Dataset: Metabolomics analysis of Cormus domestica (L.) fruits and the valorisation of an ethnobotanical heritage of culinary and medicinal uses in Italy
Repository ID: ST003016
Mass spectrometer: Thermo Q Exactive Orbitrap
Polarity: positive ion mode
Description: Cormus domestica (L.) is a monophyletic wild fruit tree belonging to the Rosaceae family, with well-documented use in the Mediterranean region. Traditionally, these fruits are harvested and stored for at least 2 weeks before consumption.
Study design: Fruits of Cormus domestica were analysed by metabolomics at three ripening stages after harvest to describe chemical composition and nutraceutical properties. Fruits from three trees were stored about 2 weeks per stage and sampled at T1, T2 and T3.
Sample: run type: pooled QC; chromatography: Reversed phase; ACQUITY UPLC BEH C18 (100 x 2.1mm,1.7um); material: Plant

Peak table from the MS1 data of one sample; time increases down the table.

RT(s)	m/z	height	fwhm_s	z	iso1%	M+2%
232	209.1534	1.4e6	3	1	14	-
233	369.1177	7.3e6	3	1	19	3
233	391.0997	4.6e6	3	1	20	-
233	281.1359	3.2e6	6	1	13	-
233	143.0337	2.1e6	6	-	-	-
233	168.0654	1.1e6	3	-	-	-
234	211.0939	8.8e6	3	1	9	-
234	235.0939	7.3e6	3	1	12	-
234	258.1699	2.5e6	3	1	14	-
234	99.0803	1.4e6	9	-	-	-
234	185.1174	1.3e6	7	1	13	-
234	206.1385	1.2e6	3	-	-	-
234	213.1122	3.1e6	3	1	12	-
234	149.0232	1.2e6	5	-	-	-
234	225.1094	4.2e6	6	1	13	-
235	250.1800	4.7e6	3	1	15	-
235	167.1065	1.4e6	8	-	-	-
235	257.0993	1.1e6	3	-	-	-
235	207.0625	9.9e5	3	-	-	-
236	227.1277	4.1e6	3	1	14	-
236	290.1961	3.1e6	3	1	13	9
237	295.1151	1.8e6	3	1	16	-
237	318.1910	1.1e6	2	-	-	-
237	285.1307	1.1e6	6	-	-	-
237	281.1471	1.7e6	3	1	13	-
237	290.1597	1.4e6	3	-	-	-
237	439.0545	1.3e6	4	1	19	-
237	165.0519	1.0e6	3	-	-	-
237	195.0651	9.1e6	3	1	12	-
237	181.0494	2.0e6	4	-	-	-
237	125.0596	1.9e6	4	-	-	-
237	731.1792	1.1e6	2	1	35	-
237	239.1250	1.0e6	3	-	-	-
238	196.0943	7.3e6	3	1	9	-
238	135.0439	2.2e6	4	-	-	-
238	174.1123	1.9e6	3	-	-	-
238	333.1154	1.1e6	4	-	-	-
238	241.1043	9.9e5	7	-	-	-
238	367.1361	8.0e6	3	1	18	-
238	353.0865	2.4e6	3	1	15	-
238	362.1806	2.0e6	3	1	18	-
238	156.1018	2.0e6	3	-	-	-
238	375.0684	1.4e6	4	1	18	-
238	387.1622	3.0e6	3	1	18	-
238	357.1517	1.3e6	3	-	-	-
239	239.0888	3.8e6	3	1	10	-
239	365.0633	1.0e6	3	-	-	-
239	165.0546	2.8e6	3	1	10	-
239	179.0702	2.3e6	4	-	-	-
240	344.1339	9.4e6	3	1	14	-
240	347.1335	3.2e6	3	1	16	-
240	369.1154	3.0e6	3	1	15	-
240	147.0439	2.8e6	3	1	8	-
240	323.1100	2.0e6	3	1	17	-
240	300.2016	1.9e6	3	1	14	-
240	283.1750	1.6e6	3	-	-	-
240	305.1570	6.2e6	3	1	12	-
240	319.1362	2.3e6	4	1	13	-
240	124.0756	1.8e6	3	-	-	-
241	475.1921	8.9e6	3	1	21	5
241	313.1620	3.4e6	3	1	16	-
241	281.0995	1.9e6	3	1	11	28
241	248.5598	1.5e6	3	2	18	-
241	290.1961	3.3e6	3	1	13	-
241	262.1648	2.1e6	8	1	13	-
241	245.1382	1.9e6	3	1	14	-
241	199.0574	1.2e6	3	-	-	-
242	163.0752	1.3e6	3	-	-	-
242	450.1967	6.1e6	3	1	22	4
242	365.1205	1.7e6	3	1	19	-
243	195.0989	2.5e6	4	1	8	-
243	193.0860	1.1e6	2	-	-	-
243	127.0751	1.1e6	2	-	-	-
243	395.1310	2.3e6	3	1	18	-
244	134.9963	4.4e6	13	-	-	-
244	195.0653	2.0e6	3	1	12	-
244	279.0838	1.3e6	3	-	-	-
244	453.1000	1.3e6	3	-	-	-
244	317.1206	1.2e6	3	-	-	-
244	158.0963	4.0e6	3	-	-	-
244	307.0923	3.4e6	3	1	16	-
244	409.1102	3.4e6	3	1	20	-
244	225.0757	2.9e6	3	1	12	-
244	223.0938	2.2e6	3	-	-	-
244	207.0653	1.8e6	3	1	12	-
244	214.0859	1.6e6	3	1	23	-
244	329.0742	1.4e6	3	1	14	-
244	271.1514	1.0e6	3	-	-	-
244	131.0701	9.9e5	4	-	-	-
245	127.0751	1.4e6	2	-	-	-
245	404.1549	1.1e6	2	-	-	-
245	547.1443	9.9e5	3	1	31	-
245	281.1358	3.7e6	3	1	15	-
246	237.1095	2.1e6	4	1	11	-
246	171.0987	1.5e6	18	-	-	-
246	135.9817	1.3e6	218	-	-	-
247	313.1620	5.5e6	4	1	16	-
247	324.1052	1.4e6	3	-	-	-
247	329.1569	2.2e6	4	1	15	-
247	285.1307	1.0e6	7	-	-	-
247	291.1801	1.0e6	3	-	-	-
248	391.1572	2.5e6	3	1	16	-
248	381.1153	2.2e6	3	1	18	-
248	376.1600	1.2e6	3	-	-	-
248	386.2018	1.2e6	3	-	-	-
248	185.1145	3.9e6	3	1	9	-
249	260.1491	1.0e6	3	-	-	-
249	265.1045	3.8e6	3	1	12	-
249	341.1569	1.4e6	3	1	18	-
250	317.1206	5.3e6	3	1	11	-
250	307.0787	2.3e6	3	1	13	-
250	312.1651	1.2e6	3	-	-	-
251	109.0647	9.8e6	3	1	8	-
251	123.0803	3.4e6	4	1	8	-
251	262.2012	3.0e6	3	1	14	-
251	186.1123	2.3e6	3	1	9	-
251	214.1435	2.2e6	3	1	13	-
251	307.0923	3.0e6	3	1	16	-
251	295.1151	1.9e6	3	1	14	-
251	329.0742	1.3e6	3	1	16	-
251	290.1960	2.1e6	3	-	-	-
251	262.1648	1.6e6	3	-	-	-
252	390.1392	1.0e6	3	-	-	-
252	395.0946	2.3e6	3	1	18	-
252	385.2806	1.3e6	3	1	20	-
252	188.1280	5.1e6	3	1	9	-
252	216.1592	4.4e6	3	1	11	-
252	125.0960	4.2e6	3	1	10	-
252	127.0752	1.5e6	5	-	-	-
253	171.1016	8.7e6	3	1	10	-
253	291.0474	8.3e6	3	1	14	-
253	185.1145	6.7e6	3	1	8	-
253	109.1011	2.9e6	4	1	10	-
253	339.2752	1.4e6	3	1	23	-
253	269.0654	1.3e6	3	-	-	-
253	181.0494	1.1e6	4	-	-	-
253	195.0651	7.5e6	3	1	11	-
253	271.1150	2.9e6	4	1	12	-
253	225.1093	2.3e6	3	1	11	-
253	309.1307	1.6e6	4	1	15	-
253	281.0994	1.3e6	4	-	-	-
253	183.0625	1.5e6	3	-	-	-
253	213.1094	1.2e6	2	-	-	-
254	143.0337	1.9e6	5	-	-	-
254	293.0994	3.2e6	3	1	15	-
254	218.1749	2.6e6	3	1	11	-
254	288.1440	1.5e6	3	-	-	-
254	273.1306	1.3e6	3	-	-	-
255	297.1307	1.9e6	4	1	13	-
255	397.1466	1.4e6	3	1	18	-
255	313.0682	2.7e6	3	1	20	-
255	265.1045	1.9e6	4	1	15	-
255	139.0388	1.6e6	4	-	-	-
255	187.1327	6.2e6	3	1	10	-
255	169.1221	2.9e6	3	1	10	-
255	205.1433	1.4e6	3	-	-	-
255	207.0625	1.3e6	3	-	-	-
256	171.0988	7.5e6	3	-	-	-
256	318.0947	5.0e6	3	1	16	-
256	313.1392	3.0e6	3	1	17	7
256	371.1674	1.1e6	4	1	19	-
256	283.1151	5.8e6	3	1	13	-
256	317.1205	3.6e6	3	1	15	-
256	278.1597	1.5e6	3	-	-	-
256	306.1910	1.2e6	3	-	-	-
256	312.1651	1.0e6	3	-	-	-
257	165.0910	1.1e6	4	-	-	-
257	123.0439	4.2e6	3	1	7	-
258	295.1151	7.4e6	3	1	14	-
258	360.1650	2.7e6	3	1	17	-
258	163.0752	1.6e6	3	-	-	-
258	318.1910	1.1e6	3	-	-	-
258	290.1597	2.7e6	3	1	13	-
258	115.0388	2.2e6	6	-	-	-
258	127.0751	1.2e6	3	-	-	-
258	366.2361	1.2e6	3	1	19	-
258	253.1408	2.6e6	3	1	14	-
258	143.0337	1.8e6	4	-	-	-
259	239.1251	1.8e6	3	1	14	-
259	451.1232	1.5e6	3	1	23	-
259	243.0650	1.1e6	3	-	-	-
259	473.1051	6.6e6	3	1	25	5
259	271.0599	3.4e6	3	1	16	-
259	188.1280	2.7e6	3	1	10	-
259	235.0938	2.0e6	3	1	11	-
259	153.0909	6.9e6	3	1	11	-
259	171.1016	4.9e6	3	1	11	-
259	225.1094	4.8e6	3	1	11	-
259	125.0960	4.1e6	3	1	9	-
259	216.1592	2.9e6	3	1	14	-
259	155.0701	1.4e6	3	-	-	-
260	127.0752	1.8e6	3	-	-	-
260	185.1173	1.3e6	5	-	-	-
260	220.1541	1.1e6	3	-	-	-
260	219.0626	1.2e6	3	-	-	-
260	199.0937	2.8e6	3	-	-	-
260	403.1572	1.1e6	2	-	-	-
260	331.1360	1.1e6	3	-	-	-
261	265.1045	3.5e6	4	1	13	-
261	283.1151	5.6e6	3	1	11	-
261	277.1522	1.6e6	3	-	-	-
262	185.0808	1.5e6	3	-	-	-
262	278.1601	1.0e6	4	-	-	-
262	389.1779	8.2e6	5	1	18	-
262	349.1831	6.8e6	3	1	14	-
262	271.1151	6.0e6	3	1	13	-
262	187.1327	5.6e6	3	1	10	-
262	171.0987	3.8e6	4	-	-	-
262	344.2277	2.1e6	3	1	15	-
262	351.1412	1.0e6	3	-	-	-
262	245.1858	1.0e6	3	-	-	-
262	169.0494	7.1e6	3	1	9	-
262	281.1358	4.8e6	2	1	12	-
262	290.1597	3.6e6	3	1	13	-
262	309.1307	2.2e6	5	1	17	-
262	318.1910	1.9e6	3	1	16	-
262	353.0841	1.8e6	3	1	19	-
262	363.1623	1.7e6	3	1	17	-
262	127.0751	1.7e6	2	-	-	-
262	327.2012	1.3e6	3	-	-	-
262	347.1311	1.1e6	2	-	-	-
262	379.0997	1.1e6	3	-	-	-
263	331.1022	4.9e6	3	1	15	-
263	273.1325	1.5e6	4	-	-	-
263	137.0596	2.1e6	4	-	-	-
263	143.0337	1.9e6	4	-	-	-
263	436.2175	2.6e6	3	1	23	-
263	165.0909	2.1e6	4	1	14	-
264	377.0840	1.1e6	3	-	-	-
264	377.1415	1.1e6	6	-	-	-
264	253.1044	4.6e6	5	1	12	-
264	239.0888	3.9e6	6	1	11	-
264	183.1015	3.6e6	11	1	11	-
264	163.0388	3.0e6	4	1	9	-
264	234.1334	1.7e6	5	-	-	-
264	262.1648	2.6e6	3	1	12	-
264	169.0858	6.1e6	3	1	9	-
264	290.1960	2.9e6	3	1	13	-
264	245.1381	1.9e6	3	1	15	-
264	195.0988	1.7e6	5	-	-	-
264	129.0908	1.5e6	6	-	-	-
264	470.3698	1.2e6	2	1	25	-
265	134.9963	4.4e6	14	-	-	-
265	109.1011	2.8e6	4	1	10	-
265	127.1116	2.5e6	3	1	10	-
265	145.1222	2.5e6	3	-	-	-
265	143.0337	1.9e6	4	-	-	-
266	389.1779	7.1e6	3	1	17	-
266	359.0735	1.6e6	3	1	22	-
266	199.0940	1.3e6	3	-	-	-
266	337.0916	2.7e6	3	1	17	-
266	158.0963	1.3e6	3	-	-	-
266	354.1180	1.2e6	2	-	-	-
266	355.1021	1.2e6	5	-	-	-
266	229.1044	1.0e6	3	-	-	-
267	239.1250	1.8e6	4	1	11	-
267	147.0439	2.1e6	3	-	-	-
267	165.0884	2.1e6	2	-	-	-
267	245.1858	1.5e6	3	-	-	-
267	339.1072	1.3e6	3	1	19	-
267	143.1065	1.3e6	4	-	-	-
267	127.0751	1.3e6	3	-	-	-
267	293.1470	1.4e6	4	-	-	-
268	227.1251	8.7e6	3	1	10	-
268	115.0389	2.3e6	18	-	-	-
268	487.1120	1.1e6	3	-	-	-
268	205.0833	4.3e6	3	1	11	-
268	373.1830	2.9e6	3	1	15	-
268	297.1308	2.8e6	4	1	14	-
268	165.0910	2.2e6	3	-	-	-
268	285.1307	1.0e6	5	-	-	-
268	228.1592	9.9e5	3	-	-	-
269	225.1093	2.5e6	4	1	11	-
269	351.1048	7.7e6	3	1	18	2
269	346.1494	4.0e6	3	1	16	-
270	211.0938	7.0e6	3	1	9	-
270	293.1363	1.2e6	7	-	-	-
270	403.1572	1.2e6	3	1	18	-
270	281.0994	3.1e6	3	1	13	-
270	329.1569	2.9e6	3	1	17	-
270	155.1065	2.0e6	5	-	-	-
270	341.1569	1.9e6	6	1	17	-
270	213.1095	1.2e6	4	-	-	-
270	281.1358	1.1e6	4	-	-	-
271	435.1834	1.8e6	3	1	17	-
272	183.0625	2.0e6	3	-	-	-
272	389.1779	6.3e6	2	1	17	-
272	264.1957	4.4e6	3	1	17	-
272	125.0388	3.3e6	202	-	-	-
272	367.1361	1.3e6	3	-	-	-
272	291.1202	2.0e6	3	1	15	-
272	123.0439	1.4e6	4	-	-	-
272	228.0864	1.1e6	3	-	-	-
273	207.0990	6.4e6	7	1	10	-
273	193.0495	3.1e6	3	1	11	-
273	167.1065	2.6e6	20	-	-	-
273	139.1116	2.0e6	11	1	9	-
273	233.0419	1.9e6	3	1	12	-
273	163.0388	1.5e6	3	-	-	-
273	359.0735	1.3e6	3	-	-	-
273	337.0916	2.1e6	3	1	18	-
273	294.1910	2.0e6	3	1	16	-
273	127.1116	1.2e6	5	-	-	-
273	287.0890	1.1e6	3	-	-	-
273	189.1120	1.0e6	3	-	-	-
274	521.2202	2.3e6	3	1	25	-
274	185.1146	2.3e6	3	-	-	-
274	261.1120	5.0e6	3	1	16	-
274	211.1302	8.3e6	3	1	10	-
274	153.1272	5.2e6	3	1	10	-
274	306.1910	3.1e6	4	1	14	-
274	319.1151	2.9e6	3	1	16	-
274	362.2411	2.9e6	3	1	20	-
274	278.1597	2.8e6	5	1	11	-
274	127.0751	1.1e6	2	-	-	-
274	340.2593	1.1e6	3	1	21	-
275	143.0337	1.7e6	7	-	-	-
275	299.0891	1.2e6	5	-	-	-
276	185.1173	1.7e6	6	-	-	-
276	385.1466	1.7e6	3	1	18	-
276	127.0752	1.4e6	10	-	-	-
277	297.1308	2.2e6	3	-	-	-
277	285.1308	1.6e6	5	1	14	-
277	279.1210	2.4e6	5	1	13	-
277	341.1569	1.1e6	4	1	18	-
277	371.1672	1.1e6	8	-	-	-
277	146.1538	5.5e6	3	1	9	-
277	143.0337	1.7e6	5	-	-	-
277	277.1045	1.6e6	3	-	-	-
277	345.1518	1.3e6	3	-	-	-
278	269.1358	9.2e6	3	1	14	-
278	290.1597	1.5e6	3	-	-	-
278	295.1151	5.9e6	3	1	16	-
278	215.1252	7.1e6	9	1	10	-
278	407.2626	1.3e6	3	1	19	-
278	411.1994	1.1e6	3	-	-	-
279	375.1259	4.2e6	3	1	16	-
279	159.1014	4.0e6	3	1	9	-
279	173.9847	2.5e6	136	-	-	-
279	177.1120	2.3e6	3	-	-	-
279	370.1706	1.8e6	3	-	-	-
279	280.9953	1.2e6	9	-	-	-
279	335.1334	1.1e6	3	-	-	-
279	281.0995	1.0e6	4	-	-	-
279	187.1327	7.9e6	3	-	-	-
279	123.1167	6.6e6	19	-	-	-
279	169.1221	4.6e6	7	1	10	-
279	151.1116	2.4e6	19	1	12	-
279	225.1483	2.0e6	3	1	15	-
279	250.2011	1.7e6	2	-	-	-
279	163.1115	1.2e6	4	-	-	-
279	161.1323	1.1e6	3	-	-	-
279	435.1834	1.1e6	3	1	22	-
279	329.1569	7.1e6	3	1	16	-
279	387.2011	5.1e6	3	1	22	-
279	183.0654	2.0e6	3	-	-	-
279	149.0960	1.7e6	4	-	-	-
279	135.1167	1.6e6	4	-	-	-
279	189.1272	1.0e6	3	-	-	-
280	541.2253	1.6e6	3	1	27	-
280	464.2124	1.5e6	3	1	21	-
280	394.2311	1.0e6	2	-	-	-
280	469.1678	2.7e6	3	1	24	-
280	393.2092	6.6e6	3	1	16	-
280	388.2538	2.6e6	3	1	16	-
280	371.2273	1.2e6	3	1	19	-
280	295.1515	9.9e5	3	-	-	-
280	169.0496	9.9e5	3	-	-	-
281	294.1910	4.3e6	3	1	14	-
281	255.1200	3.0e6	4	1	11	-
281	306.1909	3.0e6	3	1	17	-
281	278.1597	2.6e6	3	-	-	-
281	407.1885	2.0e6	3	1	16	-
281	287.0890	1.4e6	3	-	-	-
281	421.1677	1.4e6	4	-	-	-
281	181.1221	1.1e6	4	-	-	-
281	416.2122	1.0e6	3	-	-	-
281	221.1145	1.9e6	5	-	-	-
282	193.0495	8.2e6	3	1	11	-
282	355.1021	2.4e6	3	1	20	-
282	356.2541	1.3e6	4	1	22	-
282	209.1146	8.6e6	20	1	11	-
282	377.0840	6.1e6	3	1	16	-
282	251.0888	5.0e6	3	1	13	-
282	245.1858	3.4e6	3	1	12	-
282	378.2360	2.1e6	4	1	20	-
282	410.2623	1.8e6	4	1	20	-
282	209.1534	1.7e6	6	1	15	-
282	274.1647	1.4e6	3	-	-	-
282	453.1177	1.1e6	3	1	28	-
283	153.1272	4.5e6	3	1	11	-
283	211.1302	7.6e6	3	1	12	-
283	249.1096	6.7e6	4	1	11	-
283	272.1855	1.5e6	4	1	16	-
283	244.1542	1.5e6	4	-	-	-
284	277.1046	4.1e6	3	1	16	-
284	325.1393	1.4e6	3	-	-	-
284	300.1803	1.3e6	3	-	-	-
284	272.1491	1.3e6	3	-	-	-
284	471.1834	6.6e6	3	1	20	5
